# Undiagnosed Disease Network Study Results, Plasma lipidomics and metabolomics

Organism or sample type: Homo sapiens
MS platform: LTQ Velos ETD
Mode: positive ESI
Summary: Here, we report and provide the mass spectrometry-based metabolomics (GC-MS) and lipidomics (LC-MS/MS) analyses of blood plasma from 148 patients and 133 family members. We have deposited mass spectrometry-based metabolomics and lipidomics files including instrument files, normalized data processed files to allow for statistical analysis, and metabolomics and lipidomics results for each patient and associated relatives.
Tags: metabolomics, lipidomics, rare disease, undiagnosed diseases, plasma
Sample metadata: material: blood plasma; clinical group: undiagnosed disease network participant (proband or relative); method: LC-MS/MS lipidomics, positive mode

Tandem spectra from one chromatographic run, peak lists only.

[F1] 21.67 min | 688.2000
| mass | Rel. Int. |
| ----- | ----- |
| 431.0855 | 100 |
| 433.0433 | 81 |
| 432.0641 | 55 |
| 430.1447 | 28 |
| 357.0927 | 17 |
| 343.1386 | 17 |
| 359.1248 | 14 |
| 429.0802 | 14 |
| 358.1293 | 12 |
| 344.0437 | 8 |

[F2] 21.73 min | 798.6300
| mass | Rel. Int. |
| ----- | ----- |
| 184.0153 | 100 |
| 185.0012 | 19 |
| 186.0416 | 3 |

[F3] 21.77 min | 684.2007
| mass | Rel. Int. |
| ----- | ----- |
| 341.0174 | 100 |
| 359.0283 | 72 |
| 355.0696 | 62 |
| 221.0842 | 47 |
| 429.0881 | 32 |
| 149.0447 | 30 |
| 225.0427 | 27 |
| 281.0509 | 20 |
| 285.0094 | 19 |
| 400.9842 | 17 |

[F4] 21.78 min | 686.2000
| mass | Rel. Int. |
| ----- | ----- |
| 343.0151 | 100 |
| 341.0175 | 86 |
| 357.0671 | 80 |
| 361.0258 | 72 |
| 221.0844 | 66 |
| 359.0280 | 58 |
| 355.0692 | 57 |
| 149.0447 | 56 |
| 342.0174 | 55 |
| 431.0868 | 52 |

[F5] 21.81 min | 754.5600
| mass | Rel. Int. |
| ----- | ----- |
| 393.2159 | 100 |
| 392.2350 | 70 |
| 394.2037 | 55 |
| 362.2266 | 28 |
| 736.4908 | 27 |
| 363.2035 | 18 |
| 361.2016 | 16 |
| 735.5095 | 5 |
| 613.4526 | 4 |
| 295.2562 | 3 |

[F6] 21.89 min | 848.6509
| mass | Rel. Int. |
| ----- | ----- |
| 184.0216 | 100 |
| 237.0290 | 11 |
| 355.0066 | 11 |
| 848.6602 | 5 |
| 789.4966 | 5 |
| 562.4410 | 4 |
| 503.0336 | 3 |
| 429.0853 | 3 |
| 812.4818 | 3 |
| 665.6595 | 2 |

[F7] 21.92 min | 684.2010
| mass | Rel. Int. |
| ----- | ----- |
| 341.0173 | 100 |
| 359.0283 | 67 |
| 355.0696 | 66 |
| 221.0842 | 43 |
| 429.0881 | 39 |
| 225.0426 | 26 |
| 149.0447 | 26 |
| 281.0510 | 19 |
| 285.0095 | 16 |
| 400.9839 | 16 |

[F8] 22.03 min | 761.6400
| mass | Rel. Int. |
| ----- | ----- |
| 184.0432 | 100 |
| 185.0617 | 29 |
| 743.6564 | 20 |
| 186.0412 | 13 |
| 742.8295 | 2 |

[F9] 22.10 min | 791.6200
| mass | Rel. Int. |
| ----- | ----- |
| 184.0732 | 100 |
| 185.0768 | 30 |
| 186.0775 | 20 |
| 124.9997 | 4 |
| 187.0808 | 2 |

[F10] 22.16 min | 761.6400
| mass | Rel. Int. |
| ----- | ----- |
| 184.0264 | 100 |
| 185.0147 | 30 |
| 743.6219 | 19 |
| 186.0378 | 11 |
| 742.8048 | 3 |

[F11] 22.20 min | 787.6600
| mass | Rel. Int. |
| ----- | ----- |
| 183.9609 | 100 |
| 184.9310 | 25 |
| 769.5752 | 23 |
| 186.0433 | 7 |

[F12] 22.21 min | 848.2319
| mass | Rel. Int. |
| ----- | ----- |
| 237.0792 | 100 |
| 184.0730 | 44 |
| 355.0695 | 37 |
| 281.0509 | 16 |
| 221.0842 | 12 |
| 163.0603 | 10 |
| 341.0171 | 10 |
| 299.0616 | 10 |
| 149.0447 | 9 |
| 415.0365 | 9 |
